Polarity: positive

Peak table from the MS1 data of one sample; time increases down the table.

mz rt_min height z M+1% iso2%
840.568 2.61 4.7e3 3 151 -
950.890 2.61 4.7e3 - - -
578.930 2.61 4.5e3 - - -
594.060 2.61 4.5e3 - - -
618.944 2.61 4.4e3 - - -
939.289 2.61 4.3e3 - - -
627.661 2.61 4.2e3 - - -
562.545 2.61 4.2e3 - - -
423.628 2.61 4.1e3 - - -
783.234 2.61 4.1e3 - - -
666.340 2.61 4.1e3 - - -
666.192 2.61 4.1e3 - - -
810.580 2.61 4.0e3 3 78 -
695.507 2.61 3.9e3 - - -
798.239 2.61 3.9e3 3 104 -
594.812 2.61 3.8e3 - - -
671.495 2.61 3.7e3 - - -
834.243 2.61 2.4e4 3 124 -
621.072 2.61 2.2e4 1 18 -
448.188 2.61 2.0e4 3 75 -
679.355 2.61 1.8e4 - - -
670.922 2.61 1.7e4 - - -
782.570 2.61 1.6e4 - - -
671.066 2.61 1.5e4 - - -
642.480 2.61 1.2e4 - - -
671.210 2.61 1.1e4 - - -
695.075 2.61 1.1e4 - - -
671.779 2.61 1.1e4 2 64 -
694.926 2.61 1.1e4 - - -
782.407 2.61 1.1e4 3 133 -
925.277 2.61 1.0e4 - - -
749.391 2.61 9.9e3 - - -
695.216 2.61 9.3e3 - - -
642.337 2.61 9.1e3 1 33 -
782.904 2.61 9.1e3 - - -
621.947 2.61 9.0e3 - - -
594.185 2.61 8.9e3 2 73 -
587.184 2.61 8.4e3 - - -
587.310 2.61 8.1e3 - - -
694.787 2.61 7.7e3 - - -
997.895 2.61 7.3e3 - - -
695.358 2.61 7.0e3 - - -
642.765 2.61 7.0e3 - - -
938.888 2.61 7.0e3 - - -
840.734 2.61 6.9e3 2 56 -
619.320 2.61 6.8e3 - - -
562.421 2.61 6.5e3 - - -
587.058 2.61 6.4e3 2 57 -
619.066 2.61 6.4e3 - - -
562.296 2.61 6.0e3 - - -
749.720 2.61 6.0e3 - - -
460.836 2.61 5.7e3 3 54 -
663.795 2.61 5.5e3 2 76 -
938.682 2.61 5.5e3 - - -
587.434 2.61 5.3e3 - - -
642.197 2.61 4.6e3 - - -
838.244 2.61 4.5e3 - - -
782.237 2.61 4.3e3 - - -
707.507 2.61 4.2e3 - - -
831.581 2.61 3.9e3 3 203 -
642.910 2.61 3.7e3 - - -
516.288 2.62 8.1e3 - - -
749.223 2.62 8.1e3 3 113 -
229.133 2.62 6.9e3 - - -
671.346 2.62 6.9e3 - - -
299.894 2.62 6.4e3 - - -
818.747 2.62 6.2e3 - - -
573.810 2.62 5.4e3 - - -
562.168 2.62 4.9e3 - - -
899.064 2.62 4.4e3 - - -
690.752 2.62 4.3e3 - - -
898.867 2.62 4.2e3 - - -
749.055 2.62 4.0e3 - - -
899.265 2.62 3.7e3 - - -
763.351 2.62 9.5e3 1 31 -
598.779 2.62 8.4e3 2 67 -
392.187 2.62 8.4e3 - - -
341.200 2.62 8.1e3 - - -
373.215 2.62 7.2e3 2 32 -
702.075 2.62 5.9e3 - - -
702.215 2.62 4.7e3 - - -
444.248 2.62 3.8e3 - - -
516.775 2.63 1.3e4 2 49 -
466.251 2.63 6.2e3 - - -
618.791 2.63 6.2e3 1 37 -
498.529 2.63 5.8e3 2 65 -
442.587 2.63 5.7e3 - - -
409.213 2.63 5.4e3 2 55 -
701.931 2.63 5.2e3 - - -
508.273 2.63 3.8e3 - - -
456.645 2.63 9.9e3 - - -
574.493 2.63 6.8e3 - - -
570.556 2.63 6.7e3 2 81 -
574.695 2.63 6.2e3 - - -
664.368 2.63 6.1e3 3 104 -
498.781 2.63 6.1e3 - - -
365.839 2.63 5.8e3 - - -
343.232 2.63 3.8e3 - - -
574.895 2.63 3.8e3 - - -
448.236 2.64 1.6e4 2 53 -
677.352 2.64 1.6e4 - - -
456.846 2.64 1.2e4 - - -
592.812 2.64 1.1e4 2 70 -
457.048 2.64 8.3e3 - - -
496.756 2.64 8.3e3 2 61 -
646.773 2.64 7.5e3 - - -
566.048 2.64 7.5e3 - - -
646.917 2.64 5.6e3 - - -
948.487 2.64 5.1e3 - - -
508.767 2.64 5.0e3 - - -
678.067 2.64 4.8e3 - - -
467.210 2.64 4.7e3 2 52 -
592.686 2.64 4.5e3 - - -
285.708 2.64 4.0e3 - - -
677.639 2.64 1.9e4 - - -
677.495 2.64 1.8e4 - - -
677.782 2.64 1.4e4 - - -
592.935 2.64 1.3e4 - - -
790.077 2.64 1.2e4 3 112 -
790.578 2.64 1.0e4 - - -
593.185 2.64 9.7e3 - - -
565.926 2.64 9.1e3 - - -
677.925 2.64 8.4e3 - - -
646.627 2.64 8.0e3 - - -
948.086 2.64 6.9e3 - - -
646.483 2.64 6.6e3 - - -
948.290 2.64 6.5e3 - - -
754.230 2.64 6.3e3 - - -
733.844 2.64 6.2e3 2 73 -
565.803 2.64 6.1e3 - - -
677.208 2.64 5.8e3 - - -
754.061 2.64 5.3e3 3 102 -
947.887 2.64 5.1e3 - - -
351.702 2.64 4.9e3 - - -
569.398 2.64 3.8e3 - - -
494.774 2.65 1.5e4 - - -
593.063 2.65 1.4e4 - - -
190.089 2.65 4.6e3 - - -
789.902 2.65 4.6e3 - - -
392.196 2.65 9.3e3 - - -
366.900 2.65 5.2e3 - - -
564.973 2.65 3.7e3 3 78 -
362.186 2.66 1.1e4 2 42 -
391.950 2.66 9.6e3 - - -
522.260 2.66 7.5e3 3 63 -
601.705 2.66 3.9e3 - - -
432.535 2.66 3.8e3 - - -
513.745 2.66 3.7e3 - - -
593.707 2.67 2.0e4 - - -
594.309 2.67 1.9e4 - - -
495.259 2.67 1.0e4 - - -
741.879 2.67 9.8e3 2 132 -
409.183 2.67 8.8e3 - - -
239.969 2.67 7.4e3 - - -
494.924 2.67 6.6e3 2 95 -
487.302 2.67 5.8e3 2 48 -
617.712 2.67 4.8e3 - - -
571.095 2.67 4.5e3 - - -
706.082 2.67 1.5e4 - - -
742.128 2.67 1.4e4 2 54 -
706.370 2.67 1.3e4 - - -
823.595 2.67 1.2e4 - - -
494.021 2.67 1.2e4 2 67 -
617.947 2.67 1.1e4 - - -
495.091 2.67 1.0e4 3 62 -
594.507 2.67 8.3e3 - - -
618.200 2.67 7.5e3 - - -
705.795 2.67 5.4e3 1 52 -
796.455 2.67 5.1e3 - - -
988.308 2.67 4.8e3 - - -
601.496 2.67 4.1e3 - - -
823.260 2.67 4.1e3 1 67 -
751.614 2.67 3.7e3 - - -
706.224 2.68 1.6e4 - - -
411.221 2.68 1.4e4 - - -
705.941 2.68 1.3e4 - - -
494.272 2.68 1.2e4 - - -
618.077 2.68 1.0e4 - - -
617.824 2.68 8.3e3 - - -
823.929 2.68 8.0e3 - - -
658.356 2.68 7.8e3 3 96 -
823.427 2.68 7.7e3 3 130 -
706.511 2.68 7.2e3 - - -
695.990 2.68 5.4e3 3 129 -
699.359 2.68 4.8e3 - - -
571.296 2.68 4.4e3 - - -
988.109 2.68 4.3e3 - - -
706.658 2.68 3.7e3 - - -
593.572 2.68 7.5e3 - - -
417.704 2.68 7.4e3 2 38 -
593.320 2.68 6.4e3 - - -
585.825 2.68 5.9e3 2 61 -
605.308 2.69 8.6e3 2 61 -
791.094 2.69 4.4e3 3 75 -
577.345 2.69 3.9e3 - - -
336.194 2.69 3.7e3 - - -
433.192 2.69 1.8e4 3 64 -
272.186 2.69 1.1e4 - - -
387.160 2.69 8.9e3 - - -
450.252 2.69 8.5e3 2 57 -
417.450 2.69 6.2e3 2 46 -
599.996 2.69 5.1e3 3 83 -
639.337 2.69 4.7e3 - - -
649.279 2.69 4.6e3 - - -
328.158 2.70 1.2e4 - - -
147.091 2.70 1.0e4 - - -
450.501 2.70 9.5e3 - - -
450.248 2.70 9.1e3 2 53 -
814.916 2.70 7.0e3 2 81 -
556.263 2.70 5.7e3 3 75 -
512.606 2.70 3.9e3 3 75 -
575.299 2.70 1.3e4 3 89 -
787.367 2.70 1.1e4 - - -
407.186 2.70 4.1e3 - - -
948.208 2.71 2.5e4 2 102 -
759.373 2.71 2.5e4 - - -
948.963 2.71 1.6e4 - - -
947.965 2.71 9.6e3 - - -
766.561 2.71 8.7e3 - - -
328.657 2.71 8.7e3 - - -
957.948 2.71 8.3e3 - - -
787.119 2.71 7.2e3 2 123 -
766.763 2.71 7.2e3 - - -
408.763 2.71 5.6e3 - - -
830.393 2.71 5.0e3 - - -
787.875 2.71 5.0e3 - - -
766.960 2.71 5.0e3 - - -
330.203 2.71 4.4e3 - - -
630.099 2.71 4.3e3 - - -
793.186 2.71 3.9e3 - - -
830.799 2.71 3.7e3 - - -
830.192 2.71 3.7e3 - - -
758.572 2.71 1.7e4 1 66 -
393.757 2.71 9.6e3 2 45 -
766.363 2.71 6.7e3 - - -
656.293 2.71 6.4e3 2 80 -
328.901 2.71 6.3e3 - - -
793.380 2.71 6.1e3 - - -
830.596 2.71 5.2e3 - - -
957.697 2.71 4.8e3 2 109 -
413.239 2.71 4.7e3 2 50 -
630.300 2.71 4.4e3 - - -
231.907 2.71 4.4e3 - - -
793.580 2.71 4.3e3 - - -
550.644 2.71 4.1e3 3 95 -
329.154 2.71 3.7e3 - - -
413.487 2.71 3.7e3 - - -
587.320 2.72 4.4e3 - - -
546.292 2.72 3.7e3 - - -
749.374 2.72 9.5e3 2 50 -
749.123 2.72 6.7e3 2 113 -
668.852 2.72 6.2e3 - - -
583.699 2.72 4.7e3 - - -
668.601 2.72 3.7e3 2 116 -
457.786 2.73 6.2e3 2 64 -
535.282 2.73 5.9e3 2 56 -
486.592 2.73 4.4e3 - - -
357.191 2.73 4.1e3 - - -
583.898 2.73 4.1e3 - - -
640.330 2.73 4.1e3 2 74 -
723.607 2.73 3.9e3 2 123 -
578.803 2.73 2.2e4 2 67 -
526.770 2.73 9.1e3 - - -
526.517 2.73 8.9e3 2 64 -
427.227 2.73 5.8e3 3 65 -
723.859 2.73 5.7e3 2 56 -
320.723 2.73 5.3e3 - - -
549.282 2.73 5.1e3 2 50 -
378.939 2.73 4.3e3 - - -
504.580 2.74 1.6e4 3 76 -
497.005 2.74 9.8e3 - - -
496.754 2.74 8.4e3 2 79 -
756.364 2.74 6.7e3 2 83 -
378.687 2.74 6.0e3 2 39 -
364.188 2.74 5.0e3 - - -
485.930 2.74 4.5e3 3 75 -
701.692 2.74 3.9e3 3 128 -
662.001 2.74 3.9e3 3 113 -
663.311 2.74 3.7e3 2 88 -
386.168 2.74 1.2e4 - - -
530.308 2.74 7.6e3 2 58 -
349.954 2.74 5.2e3 - - -
466.271 2.74 4.3e3 - - -
487.974 2.74 4.2e3 - - -
619.795 2.74 4.0e3 - - -
400.583 2.75 1.5e4 3 61 -
637.312 2.75 1.4e4 3 102 -
353.876 2.75 6.5e3 3 61 -
574.322 2.75 6.4e3 3 76 -
600.871 2.75 4.9e3 - - -
556.296 2.75 4.4e3 3 82 -
506.270 2.75 4.3e3 2 59 -
215.092 2.75 4.1e3 - - -
620.308 2.75 3.7e3 - - -
538.533 2.75 2.4e4 2 77 -
415.253 2.75 1.6e4 1 20 -
539.283 2.75 8.1e3 - - -
717.705 2.75 7.0e3 3 107 -
478.989 2.75 6.9e3 - - -
431.428 2.75 5.8e3 - - -
453.207 2.75 4.8e3 - - -
506.521 2.75 4.2e3 - - -
600.383 2.76 1.1e4 - - -
263.138 2.76 8.0e3 - - -
300.198 2.76 7.9e3 2 38 -
239.966 2.76 7.7e3 - - -
257.975 2.76 7.6e3 - - -
694.866 2.76 5.4e3 2 88 -
591.296 2.76 4.3e3 2 87 -
465.252 2.76 4.2e3 2 53 -
447.263 2.76 3.8e3 - - -
514.803 2.76 2.0e4 2 59 -
525.668 2.76 1.0e4 - - -
788.885 2.76 6.8e3 2 86 -
231.904 2.76 4.2e3 - - -
384.752 2.76 3.7e3 2 68 -
525.867 2.77 1.9e4 - - -
343.129 2.77 1.5e4 - - -
526.067 2.77 1.3e4 - - -
657.081 2.77 1.0e4 2 63 -
657.329 2.77 1.0e4 - - -
526.266 2.77 9.1e3 - - -
403.256 2.77 6.0e3 - - -
441.264 2.77 5.1e3 - - -
381.455 2.77 4.2e3 - - -
788.419 2.77 4.2e3 - - -
526.466 2.77 3.9e3 - - -
658.350 2.77 3.8e3 3 104 -
507.935 2.78 9.8e3 3 85 -
381.205 2.78 6.0e3 2 40 -
536.791 2.78 4.6e3 - - -
509.262 2.78 4.5e3 - - -
413.684 2.78 4.2e3 2 56 -
495.766 2.78 9.5e3 2 48 -
492.649 2.78 8.3e3 - - -
544.626 2.78 6.5e3 3 82 -
615.558 2.78 6.4e3 - - -
397.225 2.78 6.2e3 - - -
502.264 2.78 5.8e3 3 73 -
456.234 2.78 5.8e3 2 39 -
492.850 2.78 5.6e3 - - -
320.156 2.78 5.6e3 3 67 -
663.882 2.79 2.2e4 2 71 -
248.223 2.79 1.1e4 - - -
479.725 2.79 8.4e3 2 60 -
239.969 2.79 8.0e3 - - -
492.450 2.79 6.2e3 - - -
615.306 2.79 4.9e3 2 101 -
882.569 2.79 3.8e3 - - -
455.574 2.79 6.9e3 3 83 -
610.592 2.79 4.5e3 - - -
682.858 2.79 3.8e3 2 88 -
375.223 2.79 3.7e3 - - -
481.496 2.80 1.1e4 2 55 -
481.746 2.80 1.1e4 - - -
420.762 2.80 1.0e4 2 40 -
487.269 2.80 8.6e3 2 52 -
325.183 2.80 4.6e3 - - -
641.658 2.80 4.3e3 3 109 -
476.227 2.80 1.5e4 3 70 -
609.295 2.80 9.9e3 - - -
713.840 2.80 4.6e3 2 75 -
446.260 2.80 4.0e3 - - -
443.267 2.81 2.5e4 - - -
250.605 2.81 9.9e3 - - -
447.598 2.81 8.9e3 3 70 -
443.935 2.81 6.2e3 - - -
670.896 2.81 6.0e3 2 58 -
231.907 2.81 4.9e3 - - -
305.152 2.81 4.7e3 2 36 -
592.280 2.81 3.6e3 - - -
500.204 2.81 4.0e3 - - -
513.309 2.82 3.9e3 2 62 -
578.306 2.82 8.7e3 3 99 -
529.295 2.82 6.0e3 2 50 -
433.982 2.82 3.9e3 2 66 -
695.036 2.83 7.5e3 3 139 -
540.756 2.83 4.3e3 2 64 -
493.478 2.83 3.7e3 - - -
631.347 2.83 8.8e3 2 58 -
446.729 2.83 6.8e3 2 57 -
348.207 2.83 5.0e3 2 41 -
118.121 2.83 4.5e3 - - -
358.496 2.83 4.4e3 3 52 -
493.078 2.83 4.3e3 - - -
537.241 2.83 4.1e3 2 68 -
481.261 2.84 2.1e4 1 20 -
257.975 2.84 7.1e3 - - -
576.623 2.84 6.4e3 3 96 -
459.276 2.84 5.3e3 - - -
690.361 2.84 5.0e3 2 80 -
585.811 2.84 1.9e4 2 64 -
433.540 2.84 5.6e3 - - -
649.801 2.84 4.2e3 - - -
619.314 2.84 4.2e3 - - -
429.276 2.84 4.2e3 - - -
376.562 2.85 1.6e4 3 66 -
564.337 2.85 1.5e4 2 62 -
441.271 2.85 1.0e4 2 50 -
575.832 2.85 7.2e3 - - -
